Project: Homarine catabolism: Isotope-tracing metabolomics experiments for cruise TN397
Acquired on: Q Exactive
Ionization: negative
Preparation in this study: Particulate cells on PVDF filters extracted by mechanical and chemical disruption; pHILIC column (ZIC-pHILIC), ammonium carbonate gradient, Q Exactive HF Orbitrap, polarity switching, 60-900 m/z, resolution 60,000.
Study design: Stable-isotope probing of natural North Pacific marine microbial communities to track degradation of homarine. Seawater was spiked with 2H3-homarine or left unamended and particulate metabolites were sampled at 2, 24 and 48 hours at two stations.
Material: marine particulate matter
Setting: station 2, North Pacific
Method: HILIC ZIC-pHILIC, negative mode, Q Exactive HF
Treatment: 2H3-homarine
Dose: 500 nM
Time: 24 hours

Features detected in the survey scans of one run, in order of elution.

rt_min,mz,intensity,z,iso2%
18.51,93.0195,1.6e5,-,-
18.51,215.0739,1.4e5,-,-
18.52,143.1069,1.8e5,-,-
18.52,159.0302,7.9e4,-,-
18.52,92.9588,5.8e4,-,-
18.52,141.0296,4.9e4,-,-
18.54,214.0802,1.4e5,-,-
18.54,113.0345,1.3e5,-,-
18.54,112.0142,1.3e5,-,-
18.54,283.6373,5.0e4,-,-
18.55,61.0269,1.0e5,-,-
18.55,205.1594,6.1e4,-,-
18.55,115.0502,5.8e4,-,-
18.57,183.0670,7.9e4,-,-
18.57,96.0192,7.9e4,-,-
18.57,111.0301,5.1e4,-,-
18.57,112.0029,4.5e4,-,-
18.58,116.9275,3.8e5,-,-
18.58,82.9598,8.8e4,-,-
18.58,99.0440,6.1e4,-,-
18.58,196.0624,4.6e4,-,-
18.60,138.0187,9.7e4,-,-
18.60,119.0353,5.1e4,-,-
18.60,188.9539,4.6e4,-,-
18.60,177.0411,4.2e4,-,-
18.60,158.0715,3.8e4,-,-
18.62,127.0140,5.0e4,-,-
18.62,208.9495,5.0e4,-,-
18.62,85.0396,4.6e4,-,-
18.63,228.0697,7.4e4,-,-
18.63,211.9121,6.9e4,-,-
18.63,80.0242,6.8e4,-,-
18.63,204.0885,4.6e4,-,-
18.65,141.0006,1.4e5,-,-
18.65,176.0573,4.8e4,-,-
18.65,212.0188,4.6e4,-,-
18.65,172.0067,4.3e4,-,-
18.65,113.0233,4.2e4,-,-
18.65,211.2774,4.2e4,-,-
18.66,61.0031,9.4e4,-,-
18.66,107.0368,7.9e4,-,-
18.66,154.0614,6.3e4,-,-
18.66,121.0590,5.5e4,-,-
18.66,88.9869,4.1e4,-,-
18.66,162.0301,4.0e4,-,-
18.68,162.0777,6.1e4,-,-
18.68,61.0092,4.9e4,-,-
18.68,212.2357,4.8e4,-,-
18.69,143.0354,8.0e4,-,-
18.71,194.9055,7.1e4,-,-
18.74,78.9579,1.4e5,-,-
18.74,117.0181,8.1e4,-,-
18.74,61.0368,8.0e4,-,-
18.75,146.9201,6.8e4,-,-
18.75,318.8519,4.1e4,-,-
18.77,61.0012,3.1e5,-,-
18.77,138.9313,1.2e5,-,-
18.77,278.8716,5.4e4,-,-
18.77,260.8615,4.2e4,-,-
18.79,158.9246,4.3e5,-,-
18.79,260.8737,6.8e4,-,-
18.79,171.1384,6.7e4,-,-
18.79,93.0447,5.2e4,-,-
18.80,88.0029,1.6e5,-,-
18.80,200.0938,5.6e4,-,-
18.80,185.0461,4.1e4,-,-
18.82,95.0240,4.3e5,-,-
18.82,130.0401,3.5e5,1,-
18.82,140.0456,1.5e5,-,-
18.82,196.0625,5.3e4,-,-
18.83,117.0198,9.3e4,-,-
18.83,146.0544,7.0e4,-,-
18.83,169.0513,6.0e4,-,-
18.83,176.0572,5.6e4,-,-
18.83,147.0555,5.3e4,-,-
18.83,158.0352,4.7e4,-,-
18.83,199.1699,4.6e4,-,-
18.83,167.0568,4.5e4,-,-
18.83,115.0042,3.9e4,-,-
18.85,109.9409,3.8e4,-,-
18.89,117.9277,6.1e4,-,-
18.91,92.9588,4.5e4,-,-
18.91,164.9388,3.9e4,-,-
18.94,158.0352,5.8e4,-,-
18.97,61.0430,5.4e4,-,-
18.99,61.9981,1.0e5,-,-
18.99,150.9586,5.1e4,-,-
19.02,172.0509,5.8e4,-,-
19.03,61.0015,2.3e5,-,-
19.03,115.0058,4.4e4,-,-
19.03,80.0242,4.1e4,-,-
19.05,222.9296,5.9e4,-,-
19.05,93.0002,5.6e4,-,-
19.05,211.9121,4.4e4,-,-
19.06,131.0354,4.4e5,-,-
19.06,119.0240,1.5e5,-,-
19.06,115.0291,8.4e4,-,-
19.06,145.0974,6.7e4,-,-
19.06,156.0559,6.4e4,-,-
19.06,119.0353,5.0e4,-,-
